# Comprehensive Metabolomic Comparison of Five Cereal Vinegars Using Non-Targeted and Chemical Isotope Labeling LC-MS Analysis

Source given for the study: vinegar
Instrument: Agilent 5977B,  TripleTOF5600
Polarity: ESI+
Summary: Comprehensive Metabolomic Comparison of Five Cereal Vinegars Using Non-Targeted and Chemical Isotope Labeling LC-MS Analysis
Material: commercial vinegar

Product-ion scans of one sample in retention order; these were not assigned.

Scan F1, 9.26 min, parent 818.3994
70.0712 5
191.0863 11
217.1311 26
219.0677 9
219.0861 17
219.1362 11
227.1051 18
245.1122 80
283.1417 10
309.0900 14
332.1623 11
342.1665 4
350.1561 15
350.1718 65
350.1933 11
468.2381 8
469.2116 73
469.2425 34
479.2654 9
488.2248 4
491.1855 4
507.1774 4
542.2145 5
569.1373 19
818.4005 100

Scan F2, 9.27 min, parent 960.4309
362.1636 8
363.1707 10
490.2335 9
491.1974 88
491.2210 52
492.2206 100
493.3000 14
534.2457 8
684.3261 8
960.4296 61

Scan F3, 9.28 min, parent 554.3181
70.0671 21
166.0872 4
169.1337 52
183.1497 6
197.1275 68
213.1230 7
215.1338 7
232.1132 4
245.1112 100
278.1256 7
310.2124 34
358.1959 19

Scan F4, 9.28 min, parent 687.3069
155.0803 4
172.1092 11
240.0947 5
257.1215 8
258.1078 8
283.1421 44
301.1399 4
332.1570 6
412.1827 24
429.2109 100
430.2107 8
491.2064 4
541.2504 8
669.2785 4
670.2900 6
687.3111 27

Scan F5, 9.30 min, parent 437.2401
70.0669 36
86.0991 7
116.0757 4
130.0874 8
137.0614 6
197.1302 10
213.1242 100
239.1343 6
241.0578 6
322.1805 11
328.0484 6
387.0486 4
402.0941 7
404.0890 8
417.1117 9
419.1217 4

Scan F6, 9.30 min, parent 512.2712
70.0681 18
86.0975 8
187.1080 100
284.1210 5
423.2299 5
494.2447 4
512.2679 11

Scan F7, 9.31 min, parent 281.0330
56.9679 11
69.0740 11
70.9842 7
122.0301 7
130.9819 22
132.9924 12
134.9755 10
147.9779 22
149.0114 10
150.0270 13
151.0364 13
160.9880 46
162.9974 8
163.0100 8
174.0019 40
177.9935 54
182.0942 11
183.0902 100
184.1012 11
185.1081 19
191.0017 9
202.0008 15
206.0920 9
217.0152 19
220.0026 9
235.0284 96
248.9805 23
265.0273 10

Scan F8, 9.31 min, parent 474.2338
70.0680 64
115.0886 20
120.0805 74
121.0639 5
166.1003 18
177.0544 37
178.0840 31
180.0755 13
186.0855 6
229.1545 60
232.1196 21
234.0922 29
237.0640 14
250.1272 30
250.1469 74
279.0892 16
283.1318 24
295.0919 32
456.1863 100
474.2314 61

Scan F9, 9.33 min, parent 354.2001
70.0636 15
96.0771 10
120.0790 15
121.0329 36
128.0318 9
137.0601 9
163.0378 32
172.0864 10
173.0903 7
176.9644 7
205.9980 15
241.1202 100
264.1632 16
274.1206 8
318.1216 18
324.1888 9
336.1288 53
336.1548 14

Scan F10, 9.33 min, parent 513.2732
70.0672 35
71.0708 8
86.0956 13
128.0701 6
136.0759 7
177.0555 6
187.1068 100
188.1096 61
197.1311 5
199.0863 8
215.0895 6
229.1567 11
246.1265 4
285.1297 14
300.1899 5
301.1963 12
310.1402 7
317.1068 5
398.2386 6
424.2162 6
424.2417 20
425.2041 6
495.2173 8
495.2612 8

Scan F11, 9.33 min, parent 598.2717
70.0681 15
116.0753 5
130.0510 5
199.1067 5
227.1009 6
240.1007 10
242.1557 10
244.1315 12
245.1133 100
303.1687 5
339.1916 12
357.2106 9
358.1950 5
364.1832 5
370.1540 9
370.2105 16
481.2491 4
482.2231 15
483.2207 7
483.2334 12

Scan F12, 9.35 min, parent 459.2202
70.0684 3
72.0840 1
117.0361 1
138.0512 4
145.0229 3
172.0697 1
177.0541 11
211.1442 1
213.1186 6
215.1143 1
219.1047 2
235.0978 2
235.1136 2
241.0934 1
245.0571 1
247.0927 2
256.1046 1
265.1159 5
309.0854 4
309.1170 2
344.1513 5
362.1631 17
362.1838 7
413.1325 4
431.2037 1
441.1658 5
459.2136 100
